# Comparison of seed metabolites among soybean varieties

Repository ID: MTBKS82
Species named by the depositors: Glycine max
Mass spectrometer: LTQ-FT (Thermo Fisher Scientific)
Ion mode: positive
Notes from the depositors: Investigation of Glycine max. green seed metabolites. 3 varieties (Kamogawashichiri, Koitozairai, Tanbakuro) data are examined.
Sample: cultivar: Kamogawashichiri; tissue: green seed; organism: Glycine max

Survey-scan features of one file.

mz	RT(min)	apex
520.192	6.27	1.5e3
519.160	6.31	6.3e3
1139.654	6.31	5.5e3
519.198	6.31	5.1e3
1118.725	6.31	2.4e3
832.294	6.36	6.3e3
774.288	6.36	5.3e3
360.138	6.36	1.7e3
446.160	6.36	1.5e3
1101.612	6.36	1.4e3
446.195	6.40	3.1e3
864.322	6.40	2.6e3
1116.406	6.40	2.6e3
432.184	6.40	1.4e3
685.240	6.44	7.3e3
503.209	6.44	3.0e3
476.198	6.44	2.5e3
487.166	6.47	6.5e3
325.117	6.47	6.0e3
1027.357	6.47	5.7e3
667.230	6.47	5.2e3
325.105	6.47	4.9e3
343.124	6.47	4.2e3
325.099	6.47	4.1e3
1369.476	6.47	3.5e3
325.120	6.47	3.5e3
325.102	6.47	3.3e3
325.108	6.47	2.9e3
381.074	6.47	2.1e3
414.162	6.47	1.8e3
381.085	6.51	4.8e3
523.188	6.51	2.4e3
847.293	6.51	2.3e3
343.127	6.51	2.1e3
325.124	6.51	1.6e3
190.537	6.51	1.5e3
343.131	6.51	1.0e3
264.066	6.54	3.4e3
264.062	6.54	2.5e3
264.077	6.54	2.3e3
162.076	6.54	2.2e3
264.078	6.54	1.6e3
190.540	6.54	9.2e2
504.175	6.58	7.3e3
504.202	6.58	7.0e3
1188.429	6.58	6.7e3
264.074	6.58	4.0e3
1101.622	6.58	1.3e3
606.187	6.62	2.1e3
360.144	6.62	1.7e3
1044.312	6.62	1.2e3
685.178	6.62	1.0e3
1044.384	6.66	4.9e3
702.232	6.66	3.5e3
1103.704	6.66	1.9e3
391.285	6.66	1.7e3
702.249	6.66	1.5e3
180.073	6.66	1.0e3
702.201	6.66	9.8e2
522.203	6.70	7.1e3
543.134	6.70	2.9e3
723.218	6.70	2.0e3
723.161	6.70	1.8e3
1102.623	6.70	1.2e3
723.235	6.70	1.1e3
723.144	6.70	8.9e2
360.155	6.74	4.1e3
360.141	6.74	3.2e3
981.473	6.74	2.8e3
1065.313	6.74	2.7e3
702.217	6.74	1.4e3
723.126	6.74	1.2e3
235.175	6.78	9.2e2
1139.655	6.82	6.7e3
441.112	6.90	5.7e3
235.180	6.90	4.2e3
516.196	6.90	2.6e3
376.028	6.90	2.1e3
321.092	6.92	7.4e3
321.103	6.92	6.4e3
320.596	6.92	5.8e3
321.106	6.92	5.8e3
321.085	6.95	4.6e3
322.111	6.98	3.5e3
379.039	7.01	1.5e3
573.107	7.08	2.4e3
381.090	7.08	1.0e3
380.032	7.11	4.7e3
304.154	7.11	4.3e3
304.144	7.11	2.9e3
304.157	7.11	2.8e3
361.154	7.11	1.6e3
304.138	7.15	1.8e3
407.031	7.15	1.6e3
1102.748	7.15	1.5e3
360.132	7.15	1.4e3
230.986	7.15	1.2e3
599.058	7.19	3.2e3
391.285	7.19	2.3e3
907.434	7.19	1.5e3
